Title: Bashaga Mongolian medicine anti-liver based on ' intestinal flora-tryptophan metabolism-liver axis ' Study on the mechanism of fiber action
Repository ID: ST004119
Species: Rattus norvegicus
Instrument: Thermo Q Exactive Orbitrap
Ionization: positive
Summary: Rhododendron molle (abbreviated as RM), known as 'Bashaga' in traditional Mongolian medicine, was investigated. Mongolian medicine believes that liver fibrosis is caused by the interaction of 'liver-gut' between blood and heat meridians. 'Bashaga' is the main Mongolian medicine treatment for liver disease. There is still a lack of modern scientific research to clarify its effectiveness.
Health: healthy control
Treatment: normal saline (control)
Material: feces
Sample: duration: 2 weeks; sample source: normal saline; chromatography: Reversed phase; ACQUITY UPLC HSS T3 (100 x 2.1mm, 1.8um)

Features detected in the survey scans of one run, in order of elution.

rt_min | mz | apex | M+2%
0.07 | 253.8807 | 5.9e5 | -
0.14 | 176.9596 | 1.0e6 | -
0.14 | 131.9301 | 1.0e6 | -
0.50 | 140.9515 | 7.7e5 | -
0.54 | 146.9615 | 9.4e5 | -
0.58 | 120.0239 | 1.1e5 | -
0.72 | 178.9909 | 5.3e5 | -
0.83 | 146.9816 | 1.5e5 | -
0.90 | 155.9749 | 1.0e6 | -
0.90 | 141.9531 | 2.3e5 | -
0.94 | 154.9671 | 5.0e5 | -
0.97 | 145.0096 | 9.7e5 | -
0.97 | 271.9168 | 2.2e5 | -
1.01 | 221.9309 | 1.5e6 | -
1.01 | 244.9470 | 1.2e6 | -
1.01 | 249.9259 | 7.3e5 | -
1.01 | 214.9125 | 4.9e5 | -
1.01 | 156.0507 | 4.4e5 | -
1.01 | 317.9008 | 4.1e5 | -
1.04 | 302.9361 | 2.0e6 | -
1.04 | 142.0352 | 1.9e6 | -
1.04 | 269.9486 | 1.8e6 | -
1.04 | 245.9949 | 1.7e6 | -
1.04 | 124.0415 | 1.7e6 | -
1.04 | 330.9311 | 1.6e6 | -
1.04 | 398.9062 | 1.6e6 | -
1.04 | 284.9257 | 1.6e6 | -
1.04 | 258.9639 | 1.5e6 | -
1.04 | 348.9416 | 1.5e6 | 19
1.04 | 440.9194 | 1.5e6 | -
1.04 | 270.9453 | 1.5e6 | 47
1.04 | 373.9449 | 1.4e6 | -
1.04 | 129.0151 | 1.3e6 | -
1.04 | 374.9417 | 1.3e6 | -
1.04 | 235.9617 | 1.3e6 | -
1.04 | 174.0250 | 1.3e6 | -
1.04 | 248.9008 | 1.3e6 | -
1.04 | 204.9683 | 1.2e6 | -
1.04 | 184.9601 | 1.2e6 | -
1.04 | 260.0104 | 1.2e6 | -
1.04 | 120.9812 | 1.2e6 | -
1.04 | 167.0130 | 1.2e6 | -
1.04 | 183.9633 | 1.1e6 | -
1.04 | 214.9178 | 1.1e6 | -
1.04 | 162.9940 | 1.1e6 | -
1.04 | 242.9508 | 1.1e6 | -
1.04 | 214.0050 | 1.1e6 | -
1.04 | 246.9788 | 1.1e6 | -
1.04 | 332.9641 | 1.0e6 | -
1.04 | 262.0073 | 9.9e5 | -
1.04 | 318.9085 | 9.6e5 | -
1.04 | 260.9615 | 9.4e5 | -
1.04 | 425.9528 | 9.4e5 | -
1.04 | 263.0031 | 9.2e5 | -
1.04 | 424.9561 | 8.6e5 | -
1.04 | 259.9646 | 7.1e5 | -
1.04 | 312.9205 | 7.1e5 | -
1.04 | 108.9618 | 7.0e5 | -
1.04 | 230.9279 | 6.3e5 | -
1.04 | 114.0405 | 5.9e5 | -
1.04 | 309.9746 | 5.8e5 | -
1.04 | 170.0413 | 5.4e5 | -
1.04 | 230.8900 | 4.2e5 | -
1.04 | 119.0306 | 3.3e5 | -
1.04 | 266.9114 | 3.2e5 | -
1.04 | 174.9761 | 3.0e5 | -
1.04 | 216.0024 | 2.9e5 | -
1.04 | 161.0297 | 2.7e5 | -
1.04 | 500.8652 | 2.0e5 | -
1.08 | 114.9880 | 2.1e6 | -
1.08 | 263.0101 | 1.6e6 | -
1.08 | 151.0091 | 1.5e6 | -
1.08 | 235.9739 | 1.3e6 | -
1.08 | 149.9530 | 7.5e5 | -
1.08 | 272.9030 | 6.9e5 | -
1.08 | 160.0457 | 5.4e5 | -
1.08 | 235.0151 | 5.2e5 | -
1.08 | 215.1505 | 5.2e5 | -
1.08 | 304.9335 | 5.1e5 | -
1.08 | 385.8754 | 5.0e5 | -
1.08 | 220.9438 | 4.8e5 | -
1.08 | 251.9513 | 3.4e5 | -
1.08 | 290.9138 | 2.9e5 | -
1.11 | 129.1025 | 1.1e6 | -
1.11 | 131.1294 | 1.0e6 | -
1.11 | 204.1346 | 5.7e5 | -
1.11 | 133.0974 | 5.0e5 | -
1.15 | 215.0880 | 1.4e6 | -
1.15 | 158.1655 | 8.6e5 | -
1.15 | 317.1153 | 8.3e5 | -
1.15 | 168.0771 | 7.1e5 | -
1.15 | 205.1914 | 7.0e5 | -
1.18 | 182.0928 | 2.0e6 | -
1.18 | 239.1505 | 1.4e6 | -
1.18 | 171.1495 | 1.4e6 | -
1.18 | 189.1601 | 1.2e6 | -
1.18 | 198.0877 | 7.5e5 | -
1.18 | 110.0718 | 7.1e5 | -
1.18 | 290.2076 | 6.0e5 | -
1.18 | 167.1182 | 4.6e5 | -
